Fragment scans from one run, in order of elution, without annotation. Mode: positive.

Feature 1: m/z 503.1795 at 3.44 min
m/z,INTENSITY
326.9660,10000
312.9889,6450
503.1811,2510
375.0618,2310
315.0091,1338
357.0509,1261
328.9735,1077
111.1180,1058
129.1282,688
69.0737,483

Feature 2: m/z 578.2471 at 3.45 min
m/z,INTENSITY
326.9671,10000
184.0755,2476
501.1659,2372
578.2555,1895
441.1152,1483
328.9760,1424
399.0576,993
561.2279,797
346.9941,774
441.0970,727
459.1260,721
560.4011,620
312.9800,387
386.9793,364
560.4308,358
86.0996,328
427.0887,313

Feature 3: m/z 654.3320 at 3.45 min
m/z,INTENSITY
637.3068,10000
654.3304,2922
581.2535,1416
525.1891,1211
386.9712,843
446.9808,362
393.0819,340
100.1101,329
88.1131,322

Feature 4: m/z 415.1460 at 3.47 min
m/z,INTENSITY
268.9749,10000
270.9948,4598
252.9472,2476
326.9718,2409
355.0838,1825
302.1463,1052
286.9869,1026
256.9665,971
289.0090,823
303.1542,632
252.9776,578
73.0492,517
386.9776,477
415.1436,476
359.2316,459

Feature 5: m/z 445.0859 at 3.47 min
m/z,INTENSITY
312.9510,10000
326.9673,6602
372.9898,6411
298.9365,4756
326.9892,3530
341.0078,2949
314.9391,2676
443.0845,2615
445.0812,1685
314.9952,1260
328.9502,1126
328.9689,966
314.9596,945
313.9359,943
312.9789,942
300.9313,770
400.9903,710
312.9951,628
374.9949,515
73.0480,303

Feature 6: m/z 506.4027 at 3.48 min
m/z,INTENSITY
326.9658,10000
489.1657,4543
341.3059,3909
312.9863,3879
369.0525,3608
397.3348,3445
471.3651,3359
369.0105,3052
312.9523,2534
329.9633,2500
315.9900,2446
387.0643,2208
489.3854,2163
327.0060,1899
385.0513,1635
359.3153,1373
378.0504,1267
374.0080,1261
355.2784,1229
328.9579,985
327.9711,984
359.0309,961
506.4004,943
341.0234,936
397.3150,722
268.9775,713
267.2695,710
270.9864,656

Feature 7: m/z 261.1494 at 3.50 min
m/z,INTENSITY
98.9768,10000
140.0022,4204
160.0358,3147
141.0371,2472
141.0043,2251
159.0329,2091
158.9982,1494
201.0334,1344
201.0645,1008
99.9839,947
99.9732,710
261.1527,383
200.0311,335

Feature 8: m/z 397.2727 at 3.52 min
m/z,INTENSITY
397.2738,10000
323.2264,1686
268.9833,524
155.0343,309
226.1606,160
173.0511,140
285.1635,120
84.0824,65
252.9792,56

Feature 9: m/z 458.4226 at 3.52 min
m/z,INTENSITY
324.2302,10000
323.2268,2605
398.2927,1465
398.2657,891
100.1127,879
458.4213,790
342.2421,329
313.9922,324
327.9793,314

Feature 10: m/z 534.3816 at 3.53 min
m/z,INTENSITY
326.9673,10000
312.9868,5229
383.0727,1917
329.2125,1710
461.2917,1560
401.0752,1410
443.1278,1410
439.1351,900
499.1757,709
341.0144,704
415.2917,663
457.1465,617
397.0522,559
359.2228,547
499.1953,544
405.2323,542
399.0464,515
517.1929,448
327.0110,438
285.1960,436
270.9841,425
328.9782,407
327.1960,386
385.2723,352
517.2307,346
517.3567,306

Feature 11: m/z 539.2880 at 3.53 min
m/z,INTENSITY
479.2653,10000
539.2865,3884
401.9864,2993
405.2307,2700
327.9675,1870
462.0812,1637
416.0056,1490
402.0171,1428
387.9679,1248
326.9653,1143
329.9713,1111
400.9834,1027
522.1398,845
418.0126,756
414.9955,729
386.9857,704
483.2851,588
312.9706,549
420.0187,479
328.9632,476
415.9873,399
213.0085,378
381.2972,349
447.9767,303

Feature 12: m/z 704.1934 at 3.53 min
m/z,INTENSITY
355.0692,10000
704.1922,7988
520.9553,4929
371.1039,3496
429.0841,3491
281.0541,2888
341.0164,2194
223.0632,2035
267.0046,1389
506.9702,1197
297.0932,1191
669.1672,1100
567.0235,886
580.9689,833
373.0772,770
447.1060,731
314.3427,640
207.0293,573
627.0888,532
445.1154,504
520.9307,485
460.9643,457
225.0392,399
582.9553,385
250.9706,337
446.9296,337
371.1479,307

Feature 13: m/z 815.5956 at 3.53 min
m/z,INTENSITY
815.5939,10000
457.2853,9717
755.5703,4673
323.2270,2668
681.5331,1111
397.2654,996
663.5254,923
415.2736,603

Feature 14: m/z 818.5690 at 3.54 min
m/z,INTENSITY
818.5692,10000
460.2589,5732
323.2259,1517
397.2626,510
755.5675,400
681.5410,237
663.5187,218
459.2917,189

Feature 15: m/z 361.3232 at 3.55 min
m/z,INTENSITY
343.3097,10000
361.3231,3730
269.2712,1687
240.9918,1621
341.3068,872
287.2870,762
163.0786,689
326.9790,651
67.0559,571
343.0189,500
57.0745,437
164.0748,317

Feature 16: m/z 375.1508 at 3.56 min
m/z,INTENSITY
328.9676,10000
270.9807,6528
314.9519,4602
312.9593,4319
312.9786,4319
341.2972,3665
267.2740,2993
341.3182,2817
274.9768,2024
256.9743,978
326.9616,828
213.1882,446

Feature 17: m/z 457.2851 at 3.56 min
m/z,INTENSITY
323.2266,10000
457.2844,8750
397.2697,1235
397.2946,351

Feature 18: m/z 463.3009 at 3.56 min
m/z,INTENSITY
381.2999,10000
463.2957,5474
403.2805,2177
402.9811,1370
326.9658,1074
104.9933,818
329.2493,634
388.9717,506
400.9891,500
328.9592,362
401.0254,333
327.0016,301

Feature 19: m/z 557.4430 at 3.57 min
m/z,INTENSITY
378.2898,10000
557.4423,8457
323.2285,3381
415.2719,1567
378.7903,1410
245.1575,1342
341.3069,606
223.0519,567
131.0013,484
375.9941,377
497.2282,344

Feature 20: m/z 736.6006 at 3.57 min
m/z,INTENSITY
557.4452,10000
378.2902,9868
557.9452,3691
360.3191,2358
736.5989,1732
378.7911,1570
342.3089,1483
361.3216,1428
341.3058,1403
359.3165,1339
377.3476,1240
376.3438,833
343.3120,833
378.3460,832
323.2245,698
415.2734,569
245.1580,549

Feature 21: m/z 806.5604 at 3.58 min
m/z,INTENSITY
806.5523,10000
448.2137,1886
184.0727,1327
770.5536,395
181.9549,278
772.5482,265
650.4408,232
706.4648,191
771.5446,168
718.4683,166
788.5519,165
752.5338,130
338.2047,97
412.2383,92
341.3031,89
803.9713,77
696.4979,57
678.4869,57

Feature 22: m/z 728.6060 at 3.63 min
m/z,INTENSITY
549.4575,10000
370.3020,8081
399.2996,3623
549.9575,3496
728.6053,2396
370.8032,1755
341.3036,859
473.3334,613
549.3445,561
237.1683,540
381.2887,509
207.0718,455
400.3008,394
665.5518,370
370.1957,368
307.2468,368
184.0771,325

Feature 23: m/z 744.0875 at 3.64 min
m/z,INTENSITY
564.9330,10000
385.7775,7026
565.4358,3684
430.2489,2451
338.2026,1985
341.3072,1863
744.0878,1818
486.2771,1505
386.2805,1497
412.2383,1376
504.2858,1100
442.3462,828
709.6079,676
238.0247,575
708.6024,526
267.2697,446
382.3046,439
441.3379,439
383.3062,409

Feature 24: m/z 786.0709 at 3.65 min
m/z,INTENSITY
576.4180,10000
576.9216,9790
756.0745,7056
755.5667,6567
184.0736,5410
427.7625,4492
397.2638,4229
755.5910,4124
606.9189,3308
427.2567,2959
530.3941,2795
575.9106,2725
606.9453,2627
323.2313,2590
786.0712,2241
756.5768,2118
397.7625,2086
607.4104,1897
530.8915,1501
398.2725,1024
426.4048,978
427.8141,858
577.4188,854
755.0897,814
397.7886,787
185.0784,725
396.7609,708
759.5431,653

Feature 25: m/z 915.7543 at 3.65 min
m/z,INTENSITY
557.4455,10000
378.2911,5059
557.9462,3420
736.6006,2386
737.1042,1443
378.7921,906
915.7543,356

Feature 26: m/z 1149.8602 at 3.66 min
m/z,INTENSITY
791.5472,10000
755.5761,1552
1149.8589,1354
663.5242,443
681.5318,435

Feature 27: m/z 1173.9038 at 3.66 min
m/z,INTENSITY
815.5905,10000
457.2856,2625
755.5721,2469
1173.9014,551
323.2249,368

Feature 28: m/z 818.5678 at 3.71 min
m/z,INTENSITY
818.5692,10000
460.2590,5957
323.2242,1781
397.2639,472
755.5713,385
756.5728,240
681.5358,208

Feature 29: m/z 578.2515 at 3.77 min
m/z,INTENSITY
326.9669,10000
433.1052,3052
561.2255,1864
312.9874,1727
328.9838,1182
391.0547,1079
330.9988,963
578.2532,801
373.0470,673
386.9735,524
349.0056,450
387.9753,396
346.9934,349

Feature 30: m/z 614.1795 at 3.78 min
m/z,INTENSITY
355.0710,10000
614.1779,7134
371.1048,3230
429.0911,1794
281.0539,1614
266.9994,1543
460.9550,1318
341.0212,1278
577.1297,1233
223.0645,1068
520.9566,774
462.9552,710
386.9679,667
446.9750,640
400.9879,578
597.3705,515
390.9676,508
535.0063,477
207.0328,475
388.9694,461
579.1416,441
357.0916,433
448.9717,427
534.9813,371
73.0486,368
506.9798,361
477.0143,320

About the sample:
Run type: pooled QC
Project: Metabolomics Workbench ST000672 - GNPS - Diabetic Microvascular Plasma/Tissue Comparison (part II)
